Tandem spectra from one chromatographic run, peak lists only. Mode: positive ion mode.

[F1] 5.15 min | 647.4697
263.0782, 1 | 329.1289, 1 | 337.1035, 23 | 347.1912, 2 | 365.1637, 1 | 369.2709, 1 | 392.3132, 2 | 457.3304, 2 | 629.4421, 2 | 644.4216, 3 | 645.3840, 4 | 645.4332, 4 | 645.4980, 1 | 647.4706, 100

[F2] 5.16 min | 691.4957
150.1333, 1 | 415.2765, 2 | 419.2359, 1 | 510.4151, 2 | 684.1302, 2 | 687.5298, 1 | 688.4217, 2 | 688.4746, 4 | 688.5424, 1 | 689.3465, 2 | 689.3783, 3 | 689.4604, 5 | 689.9163, 1 | 691.4963, 100

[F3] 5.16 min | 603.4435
89.0541, 2 | 133.0949, 2 | 181.0914, 1 | 229.1011, 1 | 293.1943, 2 | 313.2872, 2 | 320.2193, 1 | 365.1431, 3 | 600.3829, 2 | 600.4567, 2 | 601.3844, 2 | 601.4277, 3 | 601.9314, 2 | 603.4440, 100

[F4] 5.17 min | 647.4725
177.1105, 2 | 283.1955, 1 | 337.1064, 27 | 338.1065, 3 | 439.3518, 2 | 631.4478, 2 | 644.4023, 1 | 644.4539, 2 | 644.9031, 2 | 645.0561, 1 | 645.3928, 4 | 645.4386, 5 | 645.4785, 2 | 647.4694, 100

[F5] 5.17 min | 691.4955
166.0839, 2 | 264.1805, 2 | 338.1021, 2 | 365.1361, 2 | 510.4232, 3 | 512.4241, 2 | 528.4265, 2 | 658.4784, 2 | 687.4111, 2 | 688.4807, 4 | 689.3776, 3 | 689.4277, 6 | 689.5137, 3 | 691.4951, 100

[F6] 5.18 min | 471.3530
97.0575, 2 | 169.0777, 2 | 171.1003, 3 | 191.1786, 2 | 225.1249, 2 | 321.2501, 2 | 383.3314, 5 | 425.3413, 8 | 433.3689, 2 | 453.3370, 50 | 454.3414, 14 | 455.3490, 4 | 469.3267, 7 | 471.3600, 100

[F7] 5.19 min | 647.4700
170.1622, 2 | 195.1018, 2 | 337.1058, 29 | 338.1035, 2 | 338.1357, 2 | 351.2143, 2 | 439.3664, 2 | 644.3857, 2 | 644.4318, 2 | 644.4749, 3 | 645.3439, 2 | 645.3989, 4 | 645.4414, 4 | 647.4692, 100

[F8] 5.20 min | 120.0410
79.0530, 3 | 92.0264, 2 | 92.0448, 11 | 120.0412, 100

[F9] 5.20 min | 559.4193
157.1087, 1 | 193.1241, 1 | 255.1717, 1 | 291.1517, 1 | 452.2653, 1 | 515.4509, 1 | 556.3204, 2 | 556.4038, 2 | 556.8564, 1 | 556.9116, 1 | 557.3216, 2 | 557.3479, 2 | 557.4168, 2 | 559.4167, 100

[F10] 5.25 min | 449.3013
81.0227, 4 | 161.1379, 4 | 231.1783, 4 | 243.1668, 4 | 369.2964, 22 | 397.7312, 6 | 411.3548, 8 | 412.3601, 4 | 413.3414, 4 | 431.3507, 9 | 446.3508, 4 | 447.3028, 11 | 447.3405, 4 | 449.3014, 100

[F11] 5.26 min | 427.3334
83.0837, 2 | 145.0987, 4 | 151.0961, 2 | 187.1105, 1 | 193.1208, 2 | 381.3039, 4 | 382.3207, 2 | 390.2774, 2 | 393.3485, 2 | 409.3506, 2 | 411.3684, 12 | 412.3694, 3 | 425.3329, 3 | 427.3376, 100

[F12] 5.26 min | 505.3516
88.0712, 2 | 101.0527, 2 | 108.0866, 2 | 182.0542, 2 | 196.0751, 1 | 215.0996, 2 | 337.1055, 2 | 377.1945, 2 | 434.8534, 2 | 502.3308, 2 | 502.3795, 12 | 503.3358, 6 | 503.3807, 2 | 505.3492, 100

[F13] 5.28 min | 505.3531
123.0196, 2 | 151.1117, 2 | 167.1069, 2 | 167.1442, 2 | 221.1608, 2 | 225.1048, 4 | 225.1658, 1 | 239.0966, 2 | 319.3080, 2 | 486.3635, 1 | 502.3751, 12 | 503.2931, 1 | 503.3452, 7 | 505.3492, 100

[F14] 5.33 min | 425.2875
95.0802, 3 | 119.0803, 3 | 127.1094, 3 | 147.1289, 3 | 149.1669, 3 | 151.0871, 3 | 171.1340, 3 | 180.9863, 8 | 191.1096, 3 | 199.0024, 3 | 221.2205, 3 | 276.2787, 3 | 410.3640, 3 | 425.2882, 100

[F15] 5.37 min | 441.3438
127.1058, 11 | 143.0876, 11 | 145.0974, 15 | 187.1422, 12 | 269.2262, 11 | 285.1865, 11 | 334.2050, 11 | 405.3073, 12 | 415.2824, 11 | 423.3261, 100 | 424.3268, 34 | 425.3348, 11 | 439.3452, 15 | 441.3404, 65

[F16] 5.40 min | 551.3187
175.0267, 1 | 216.1297, 1 | 224.0970, 1 | 449.2479, 2 | 450.2577, 2 | 451.2693, 1 | 461.1244, 1 | 477.2402, 2 | 548.3312, 1 | 548.3953, 2 | 548.9141, 2 | 549.3044, 7 | 549.3791, 6 | 551.3194, 100

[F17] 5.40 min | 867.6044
395.2831, 12 | 478.2616, 8 | 551.3193, 100 | 552.2645, 7 | 552.3256, 51 | 649.0641, 11 | 741.4227, 8 | 863.5239, 11 | 863.5629, 10 | 863.6157, 12 | 864.5510, 10 | 864.6061, 14 | 865.5625, 18 | 867.5997, 77

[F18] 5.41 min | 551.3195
261.2606, 1 | 299.3505, 1 | 437.2034, 1 | 449.2518, 3 | 450.2526, 1 | 477.2549, 3 | 495.2782, 1 | 509.3394, 2 | 535.3718, 2 | 548.3606, 2 | 549.2988, 8 | 549.3831, 4 | 549.4425, 2 | 551.3203, 100

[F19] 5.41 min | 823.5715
395.2771, 3 | 451.3460, 4 | 477.3113, 4 | 481.3511, 4 | 533.3669, 3 | 752.4998, 3 | 819.5347, 10 | 819.6034, 6 | 819.9896, 6 | 820.5055, 6 | 820.5734, 5 | 821.3491, 4 | 821.5416, 7 | 823.5753, 100

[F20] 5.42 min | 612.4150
149.1280, 9 | 157.0789, 10 | 191.1768, 9 | 317.1678, 14 | 425.3431, 10 | 430.3737, 23 | 437.3227, 10 | 596.4258, 9 | 609.3453, 10 | 609.4109, 34 | 609.4680, 17 | 610.3481, 16 | 610.4857, 14 | 612.4109, 100

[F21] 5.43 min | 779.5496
133.0867, 4 | 337.1098, 10 | 435.2158, 3 | 463.3051, 4 | 465.3099, 4 | 762.6583, 3 | 775.5507, 9 | 776.4825, 5 | 776.5186, 6 | 776.5856, 5 | 777.3947, 4 | 777.4443, 4 | 777.5387, 5 | 779.5497, 100

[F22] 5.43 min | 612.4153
123.1147, 7 | 273.1822, 5 | 277.2167, 9 | 283.2628, 19 | 317.1735, 7 | 332.2442, 6 | 333.1967, 6 | 359.2036, 7 | 371.3225, 9 | 380.7050, 6 | 411.3604, 9 | 609.3380, 16 | 609.3798, 11 | 612.4163, 100

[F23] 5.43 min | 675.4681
209.1175, 7 | 263.2202, 7 | 337.1042, 38 | 338.1076, 7 | 365.1376, 52 | 366.1415, 10 | 418.2533, 6 | 468.3591, 6 | 477.2653, 9 | 672.3588, 7 | 672.4506, 10 | 673.4750, 34 | 673.5451, 7 | 675.4673, 100

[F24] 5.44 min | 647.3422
192.1878, 2 | 235.1059, 2 | 337.1064, 12 | 338.1110, 3 | 349.2009, 2 | 387.2352, 2 | 528.3954, 3 | 543.3927, 1 | 619.3788, 1 | 633.5947, 1 | 644.3855, 3 | 644.4534, 2 | 645.4471, 8 | 647.3404, 100

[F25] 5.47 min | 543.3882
131.0829, 3 | 191.1102, 3 | 215.1133, 3 | 319.1983, 3 | 321.3194, 3 | 333.2416, 4 | 337.1115, 4 | 337.2791, 3 | 507.3452, 3 | 540.3473, 5 | 540.4093, 6 | 541.3528, 8 | 541.4075, 14 | 543.3876, 100

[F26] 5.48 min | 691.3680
128.1169, 2 | 177.1020, 2 | 292.1136, 2 | 309.2764, 2 | 337.1044, 4 | 411.3292, 2 | 417.2343, 3 | 571.4186, 3 | 687.4990, 4 | 688.4221, 4 | 688.5106, 4 | 689.3580, 3 | 689.4658, 7 | 691.3661, 100

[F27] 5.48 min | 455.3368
95.0807, 3 | 123.1137, 3 | 163.1540, 2 | 247.1714, 3 | 249.1827, 2 | 315.2439, 3 | 421.3525, 3 | 427.3356, 3 | 437.3391, 12 | 438.3519, 7 | 441.3370, 5 | 452.3250, 3 | 453.3347, 9 | 455.3358, 100

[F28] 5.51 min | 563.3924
165.0875, 15 | 207.1344, 100 | 247.2421, 16 | 249.1470, 18 | 251.1248, 25 | 265.2548, 42 | 266.1449, 13 | 267.1539, 43 | 283.2641, 42 | 298.1374, 46 | 483.3656, 14 | 560.4218, 42 | 561.4159, 19 | 563.3918, 68

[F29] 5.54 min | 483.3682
125.0977, 3 | 153.0939, 2 | 172.1014, 2 | 239.2434, 3 | 311.2441, 2 | 464.3685, 4 | 480.3339, 2 | 481.1599, 2 | 481.3507, 100 | 483.3704, 27

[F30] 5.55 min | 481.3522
125.0893, 3 | 151.0711, 3 | 195.1230, 3 | 217.2023, 3 | 239.2346, 4 | 304.1962, 4 | 347.2496, 4 | 461.0167, 3 | 464.3770, 5 | 478.3296, 8 | 479.2986, 4 | 479.3405, 7 | 479.3689, 8 | 481.3502, 100

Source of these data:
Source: Homo sapiens
MS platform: maXis
Sample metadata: clinical group: healthy; material: skin
Project: DrugMetabolism
Repository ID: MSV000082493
